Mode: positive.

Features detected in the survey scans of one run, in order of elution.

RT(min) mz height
15.04 334.160 3.6e1
15.04 453.784 2.5e1
15.04 435.099 2.4e1
15.04 124.964 1.3e1
15.04 508.268 5.8e1
15.04 580.210 3.7e1
15.04 523.245 2.7e1
15.04 615.400 2.5e1
15.04 829.524 2.2e1
15.05 735.465 6.4e1
15.05 540.535 3.1e1
15.05 113.516 1.9e1
15.05 400.393 1.3e1
15.06 114.016 3.3e1
15.06 550.528 3.1e1
15.06 566.573 2.7e1
15.06 101.969 1.4e1
15.07 634.621 2.2e1
15.07 538.527 2.1e1
15.07 715.188 1.6e1
15.07 676.650 1.4e1
15.08 101.072 5.4e1
15.08 101.509 2.7e1
15.08 185.993 1.8e1
15.08 554.564 1.7e1
15.08 535.475 1.7e1
15.08 544.213 1.2e1
15.09 186.981 6.3e1
15.09 543.194 4.9e1
15.09 291.613 1.9e1
15.09 163.987 1.7e1
15.09 241.890 4.1e1
15.09 542.207 2.8e1
15.09 610.612 2.4e1
15.09 207.018 1.4e1
15.10 621.269 7.1e1
15.10 522.497 3.1e1
15.10 468.281 1.5e1
15.11 110.018 7.1e1
15.11 223.990 5.5e1
15.11 524.514 3.4e1
15.11 610.267 2.4e1
15.11 539.533 1.5e1
15.13 291.264 3.3e1
15.13 736.451 2.4e1
15.13 551.529 1.8e1
15.13 492.447 1.7e1
15.13 713.478 1.6e1
15.14 117.962 2.8e1
15.14 682.151 2.2e1
15.14 927.238 1.7e1
15.14 621.623 1.4e1
15.15 508.271 3.5e1
15.15 142.989 3.2e1
15.15 146.982 2.7e1
15.15 578.559 2.4e1
15.15 634.628 2.2e1
15.15 304.979 1.4e1
15.15 580.198 3.0e1
15.15 554.553 2.9e1
15.15 568.564 2.5e1
15.15 156.993 2.4e1
15.15 506.465 2.4e1
15.15 540.548 2.3e1
15.15 602.557 1.6e1
15.16 638.641 2.3e1
15.16 156.990 2.2e1
15.16 167.991 1.5e1
15.17 592.587 2.8e1
15.17 648.642 2.2e1
15.17 537.522 1.7e1
15.17 646.624 1.4e1
15.18 101.009 4.3e1
15.18 453.780 4.2e1
15.18 508.481 3.2e1
15.18 100.962 2.7e1
15.18 498.502 2.6e1
15.18 520.485 2.3e1
15.18 256.908 1.8e1
15.19 526.534 2.6e1
15.19 286.912 2.3e1
15.19 672.604 1.2e1
15.20 534.496 2.8e1
15.20 167.985 1.9e1
15.20 662.656 1.8e1
15.20 165.993 5.2e1
15.20 284.912 4.1e1
15.20 522.506 3.4e1
15.20 109.519 1.4e1
15.20 246.883 1.2e1
15.21 138.981 3.7e1
15.21 482.459 3.1e1
15.21 158.969 3.0e1
15.21 644.613 2.3e1
15.22 186.978 6.8e1
15.22 115.966 6.5e1
15.22 165.991 5.3e1
15.22 600.413 3.2e1
15.22 650.658 1.8e1
15.22 137.966 1.7e1
15.23 145.956 5.3e1
15.23 617.425 3.9e1
15.23 634.620 2.8e1
15.23 633.422 2.3e1
15.23 338.345 2.2e1
15.23 183.970 1.8e1
15.23 509.482 1.4e1
15.24 560.512 2.3e1
15.24 538.192 2.3e1
15.24 598.480 1.7e1
15.24 593.592 1.4e1
15.25 146.984 3.6e1
15.25 485.275 2.8e1
15.25 369.306 2.4e1
15.25 871.489 2.3e1
15.25 484.488 1.7e1
15.25 586.533 1.6e1
15.25 635.605 1.4e1
15.25 552.544 3.4e1
15.26 620.609 2.9e1
15.26 525.508 1.4e1
15.26 136.023 1.2e1
15.27 100.012 6.4e1
15.27 548.504 2.9e1
15.27 337.268 2.6e1
15.27 619.597 1.9e1
15.28 608.597 2.9e1
15.28 574.522 2.1e1
15.28 110.520 1.4e1
15.29 138.981 3.5e1
15.29 158.969 2.8e1
15.29 602.567 2.7e1
15.29 100.964 2.6e1
15.29 660.644 1.8e1
15.30 223.992 6.4e1
15.30 314.275 2.7e1
15.30 591.556 2.2e1
15.31 508.480 3.1e1
15.31 114.016 2.7e1
15.31 618.592 2.3e1
15.31 101.967 2.1e1
15.31 623.632 2.0e1
15.31 112.964 1.4e1
15.31 302.899 1.3e1
15.31 590.239 5.5e1
15.31 552.534 4.1e1
15.31 588.545 3.3e1
15.31 622.612 3.1e1
15.31 632.606 2.6e1
15.31 563.537 1.9e1
15.32 576.535 3.0e1
15.32 520.486 2.9e1
15.32 540.552 2.3e1
15.32 484.486 2.2e1
15.32 100.958 2.1e1
15.32 163.992 1.7e1
15.32 111.279 1.2e1
15.33 144.983 6.1e1
15.33 604.582 2.7e1
15.33 638.637 2.3e1
15.33 575.556 1.5e1
15.34 393.208 5.3e1
15.34 538.530 5.0e1
15.34 101.507 4.2e1
15.34 568.187 4.1e1
15.34 536.517 4.1e1
15.34 578.565 3.3e1
15.34 636.626 3.1e1
15.34 646.618 2.6e1
15.34 584.202 1.4e1
15.34 645.598 1.3e1
15.35 559.123 6.2e1
15.35 142.990 3.6e1
15.35 546.491 2.6e1
15.35 519.126 2.1e1
15.35 528.540 1.3e1
15.36 650.658 3.5e1
15.36 103.955 2.3e1
15.36 113.966 4.9e1
15.36 508.486 2.7e1
15.36 582.604 2.5e1
15.36 265.248 1.9e1
15.36 531.268 1.8e1
15.36 663.650 1.5e1
15.36 102.508 1.3e1
15.37 562.524 3.6e1
15.37 270.287 3.0e1
15.38 617.407 4.7e1
15.38 637.634 2.1e1
15.38 427.299 1.5e1
15.39 600.409 4.8e1
15.39 576.552 3.8e1
15.39 568.561 3.4e1
15.39 632.614 2.5e1
15.39 481.309 2.0e1
15.39 480.458 1.7e1
15.39 542.561 1.2e1
15.40 284.909 4.8e1
15.40 522.505 3.2e1
15.40 619.610 1.3e1
15.41 658.627 2.2e1
15.42 590.560 3.5e1
15.42 576.538 3.3e1
15.42 146.980 2.8e1
15.42 494.463 2.1e1
15.42 413.278 1.4e1
15.42 594.595 4.4e1
15.42 566.556 3.9e1
15.42 562.534 3.9e1
15.42 553.553 2.2e1
15.42 163.986 1.3e1
15.42 124.965 1.3e1
15.43 644.604 2.6e1
15.43 137.960 1.7e1
15.44 223.988 5.4e1
15.44 453.789 2.9e1
15.44 605.585 1.8e1
15.44 611.605 1.6e1
15.44 589.237 1.3e1
15.45 548.513 3.8e1
15.45 636.638 3.2e1
15.45 634.628 2.9e1
15.45 609.616 2.1e1
15.45 652.677 2.0e1
15.45 577.557 1.6e1
15.45 102.128 1.3e1
15.46 185.988 1.5e1
15.47 524.520 4.6e1
15.47 560.515 2.9e1
15.47 624.605 2.9e1
15.47 518.467 2.3e1
15.47 563.544 2.1e1
15.47 471.253 1.9e1
15.47 535.497 1.9e1
15.47 101.969 1.3e1
15.47 527.533 1.2e1
15.47 620.612 4.1e1
15.47 495.465 1.6e1
15.48 622.621 3.1e1
15.48 618.586 2.7e1
15.48 117.960 2.1e1
15.48 532.489 2.1e1
15.48 525.512 2.0e1
15.48 167.986 1.9e1
15.49 603.571 1.7e1
15.50 574.522 4.1e1
15.50 507.269 3.9e1
15.50 101.507 3.4e1
15.50 138.976 2.9e1
15.50 660.631 2.4e1
15.51 534.507 3.4e1
15.51 610.627 3.1e1
15.51 588.544 2.5e1
15.51 539.196 1.5e1
15.51 651.664 1.5e1
15.52 534.494 3.4e1
15.52 582.588 3.0e1
15.52 658.633 2.2e1
15.52 509.488 1.9e1
15.53 564.551 5.3e1
15.53 536.518 4.9e1
15.53 566.561 4.9e1
15.53 496.479 3.3e1
15.53 453.779 3.2e1
15.53 542.568 2.2e1
15.53 102.089 1.7e1
15.53 594.585 3.9e1
15.53 245.883 3.2e1
15.53 167.986 1.8e1
15.54 337.275 3.8e1
15.54 241.890 2.8e1
15.54 638.642 2.7e1
15.54 581.570 2.1e1
15.54 549.512 2.1e1
15.54 927.237 1.9e1
15.54 110.521 1.2e1
15.55 138.979 3.0e1
15.55 602.570 2.7e1
15.55 600.538 2.2e1
15.55 597.607 1.9e1
15.55 102.508 1.3e1
15.56 334.311 6.6e1
15.56 524.515 4.3e1
15.56 580.582 4.3e1
15.56 577.548 2.4e1
15.56 182.190 2.0e1
15.56 100.961 1.9e1
15.56 163.990 1.8e1
15.56 684.636 1.7e1
15.57 536.510 5.0e1
15.57 335.300 2.2e1
15.57 470.473 2.1e1
15.57 663.647 2.1e1
15.57 531.259 2.0e1
15.57 575.544 2.0e1
15.57 589.560 1.9e1
15.58 223.991 4.8e1
15.58 608.601 3.5e1
15.58 553.554 2.8e1
15.58 574.520 2.6e1
15.58 156.992 1.9e1
15.58 609.626 1.8e1
15.58 615.563 1.4e1
15.58 596.614 4.1e1
15.58 636.637 3.9e1
15.58 567.552 2.8e1
15.58 614.570 2.8e1
15.58 471.245 2.3e1
15.58 114.013 2.1e1
15.58 605.584 1.9e1
15.59 144.981 6.5e1
15.59 550.531 5.2e1
15.59 608.614 4.7e1
15.59 538.541 4.6e1
15.59 484.488 2.5e1
15.59 652.673 2.1e1
15.59 100.958 1.9e1
15.59 583.591 1.8e1
15.59 640.600 1.3e1
15.60 554.555 4.7e1
15.60 630.586 3.2e1
15.60 473.337 1.8e1
15.61 243.884 6.4e1
15.61 624.641 2.7e1
15.61 586.541 2.3e1
15.61 533.479 1.5e1
15.61 665.659 1.4e1
15.62 146.979 3.0e1
15.62 539.540 2.4e1
15.62 686.638 2.1e1
15.62 137.964 1.7e1
15.63 538.529 5.2e1
15.63 644.607 2.5e1
15.63 509.476 2.0e1
15.63 544.476 1.5e1
15.63 631.595 1.4e1
15.64 510.497 4.2e1
15.64 601.415 3.9e1
15.64 646.623 3.5e1
15.64 574.532 3.4e1
15.64 484.391 2.2e1
15.64 505.247 1.3e1
15.64 486.497 1.3e1
15.64 599.407 6.3e1
15.64 606.590 4.9e1
15.64 526.521 4.3e1
15.64 142.989 3.5e1
15.64 633.415 3.3e1
15.64 595.596 2.6e1
15.64 471.236 2.3e1
15.64 688.659 2.2e1
15.64 518.464 2.2e1
15.64 317.203 1.9e1
15.64 102.127 1.4e1
15.64 136.017 1.4e1
15.64 441.307 1.2e1
15.65 599.399 7.1e1
15.65 650.655 3.8e1
15.65 506.466 2.6e1
15.65 619.421 2.4e1
15.65 663.673 1.5e1
15.66 590.558 4.9e1
15.66 660.631 2.8e1
15.66 615.405 2.5e1
15.66 158.963 2.3e1
15.66 528.537 2.1e1
15.66 633.609 1.9e1
15.66 558.499 1.8e1
15.66 569.567 1.8e1
15.66 401.296 1.7e1
15.66 181.124 1.5e1
15.67 578.560 6.5e1
15.67 580.574 5.4e1
15.67 538.523 5.3e1
15.67 588.537 4.1e1
15.67 138.977 2.6e1
15.67 658.631 2.5e1
15.67 623.622 1.7e1
15.67 654.595 1.7e1
15.68 604.572 4.5e1
15.68 245.879 3.1e1
15.68 927.243 1.7e1
15.69 117.958 1.5e1
15.69 112.084 1.4e1
15.69 638.631 3.2e1
15.69 471.253 2.5e1
15.69 561.523 2.2e1
15.69 635.616 2.1e1
15.69 480.449 1.9e1
15.69 527.533 1.9e1
15.69 619.434 1.4e1
15.70 144.983 6.9e1
15.70 620.610 4.5e1
15.70 617.575 1.7e1
15.71 550.527 6.2e1
15.71 566.554 6.1e1
15.71 243.883 5.9e1
15.71 618.598 4.8e1
15.71 624.630 3.6e1
15.71 623.633 2.3e1
